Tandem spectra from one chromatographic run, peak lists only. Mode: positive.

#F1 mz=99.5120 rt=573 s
m/e	I(rel) %
88.0034	98
89.0040	29
97.0088	100
97.0745	4
98.0064	40

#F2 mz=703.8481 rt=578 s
m/e	I(rel) %
87.0442	35
99.0802	23
101.0945	15
108.0859	36
115.0751	29
117.0900	100
118.0931	9
135.1149	5
137.1055	15
157.1234	11
159.1380	7
166.1275	7
175.1037	4
175.1347	48
176.1340	9
204.1553	6
233.1737	19
234.1767	4
283.2637	21
284.2735	6
368.2713	4
411.3636	5

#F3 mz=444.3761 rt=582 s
m/e	I(rel) %
105.0695	22
119.0853	26
121.1021	13
132.0983	14
133.0997	10
143.0858	13
145.1004	11
147.1226	10
153.0705	11
165.0879	17
168.0891	12
171.1158	19
173.1324	12
175.1494	11
182.1082	16
204.1798	11
214.1644	12
307.2511	14
321.2594	11
359.0219	15
388.3114	11
444.3789	100

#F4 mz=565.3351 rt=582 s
m/e	I(rel) %
83.0857	3
99.1211	5
111.1211	4
113.0459	4
121.1043	5
157.0860	4
160.0164	3
161.0923	3
195.1730	4
233.1207	4
243.0904	4
263.2439	3
264.2834	4
265.2483	4
282.2780	6
309.3257	4
310.3092	12
310.3397	5
376.2580	5
550.5618	7
562.4777	7
565.3332	100

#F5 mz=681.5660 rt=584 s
m/e	I(rel) %
107.0884	2
117.0902	2
122.1096	1
137.1309	1
213.1615	1
265.2531	2
284.2660	2
309.2376	1
309.2820	6
310.2869	1
312.3033	1
337.1014	4
340.1928	1
341.1799	2
359.1960	1
365.1389	7
366.1397	3
401.2588	1
427.3251	1
464.1076	1
597.9562	1
681.5639	100

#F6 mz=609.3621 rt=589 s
m/e	I(rel) %
75.0267	3
79.0532	3
81.0708	4
95.0843	5
97.0993	3
105.0298	3
123.0843	3
126.0651	3
139.0783	3
205.1205	3
238.2483	3
250.2503	3
264.2664	4
265.2618	3
284.0352	3
497.2313	3
537.2679	4
563.4087	3
588.5667	4
606.5154	5
607.5648	8
609.3626	100

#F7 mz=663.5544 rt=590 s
m/e	I(rel) %
108.0875	3
123.0454	5
124.0894	4
151.1147	4
152.9707	4
185.0160	4
186.9994	3
191.0024	4
221.1635	4
249.1224	3
283.2645	7
284.2641	7
339.1660	4
341.1768	8
343.1703	3
365.1402	4
380.7568	3
439.1987	4
644.6454	3
660.6342	3
661.4567	3
663.5514	100

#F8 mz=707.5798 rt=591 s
m/e	I(rel) %
81.0290	9
81.0703	4
87.0428	15
99.0806	18
101.0948	5
108.0854	20
115.0746	15
117.0908	31
118.0944	5
157.1214	10
175.1324	16
186.1224	5
195.1508	4
215.1534	10
233.1727	12
283.2655	13
284.2651	6
365.1358	7
505.3294	5
579.9863	6
621.4125	6
707.5803	100

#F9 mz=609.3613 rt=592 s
m/e	I(rel) %
81.0317	4
82.0617	4
82.0734	4
101.0587	4
111.1195	7
123.0416	3
163.1130	3
187.1533	4
190.9050	3
222.2582	3
224.2353	4
228.0950	7
250.2529	9
264.2717	5
265.2553	4
291.1442	4
309.2949	4
310.3173	4
385.7516	4
571.7751	4
606.5196	9
609.3594	100

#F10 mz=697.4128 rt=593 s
m/e	I(rel) %
79.0660	3
90.0622	3
97.0639	9
117.0928	6
119.0833	3
132.1034	8
139.9727	3
157.1287	4
161.1344	4
165.0965	3
184.1159	3
227.1353	3
243.0080	4
287.1126	5
309.2769	8
315.1841	3
331.2154	3
343.2603	3
651.4080	5
694.3842	3
695.5865	13
697.4128	100

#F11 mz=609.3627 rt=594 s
m/e	I(rel) %
87.0438	5
123.0377	4
139.1105	6
178.1158	4
184.1082	5
199.0585	6
209.9815	4
219.0910	4
236.2360	8
264.1402	4
264.2706	5
265.1555	5
267.2082	8
268.2996	4
283.2596	6
311.2975	6
327.2802	4
372.6546	4
507.2491	5
563.3600	4
571.5530	4
609.3644	100

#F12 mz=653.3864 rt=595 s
m/e	I(rel) %
95.0843	3
123.0481	4
137.0543	2
193.0771	3
243.1213	3
252.2627	3
253.2620	2
264.2713	8
265.2744	8
266.2675	3
271.1465	3
283.2886	2
337.1022	36
338.1096	6
365.1482	3
403.1965	3
607.3909	3
613.6116	3
631.6301	4
632.6429	5
651.5621	6
653.3890	100

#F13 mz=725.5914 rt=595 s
m/e	I(rel) %
81.0327	5
87.0448	10
91.0533	4
95.0844	5
99.0788	18
108.0870	5
117.0901	31
137.1050	4
157.1250	7
175.1344	21
186.1215	6
189.1036	5
195.1580	4
309.2690	4
344.2142	3
409.7718	3
468.0699	4
587.5043	5
663.4658	4
679.4878	3
686.4426	4
725.5917	100

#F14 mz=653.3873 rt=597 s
m/e	I(rel) %
81.0301	4
233.1822	3
235.0934	3
263.1232	2
264.2671	16
265.2428	3
266.2216	3
315.1436	4
337.1057	78
338.1082	14
339.1112	3
353.0916	3
365.1330	3
373.0939	3
403.1906	2
622.4003	3
637.1816	2
650.4456	5
650.5624	6
651.5528	3
651.7042	3
653.3870	100

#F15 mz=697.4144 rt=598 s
m/e	I(rel) %
86.0954	4
135.1201	4
141.0864	4
183.1001	3
190.9017	7
206.1203	4
239.1377	4
269.9452	6
271.1083	4
271.1575	4
287.1063	9
309.2783	7
391.3057	4
393.2606	4
413.2766	6
447.2225	4
467.8061	5
585.2816	4
625.3065	5
695.4397	5
695.5797	27
697.4138	100

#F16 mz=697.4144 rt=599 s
m/e	I(rel) %
117.0928	7
121.1023	6
132.1031	5
147.1159	9
190.8998	13
193.1158	8
217.1060	5
221.0846	5
251.0917	6
287.1446	6
361.2369	9
385.1898	7
409.7619	9
431.7671	6
441.3720	5
447.2131	10
495.9520	7
678.5126	6
693.6393	7
695.5162	7
695.5878	44
697.4094	100

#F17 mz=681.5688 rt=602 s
m/e	I(rel) %
121.0291	4
133.1012	3
159.1408	3
165.0889	3
253.1195	2
263.0394	2
266.8605	3
284.8149	3
337.1059	8
345.9899	3
365.1399	16
366.1314	3
367.1738	3
374.8125	3
377.2510	3
400.9974	2
401.7445	2
629.6044	2
666.2227	2
679.5540	3
679.6062	3
681.5687	100

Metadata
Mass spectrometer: maXis
Sample: run type: blank
Title: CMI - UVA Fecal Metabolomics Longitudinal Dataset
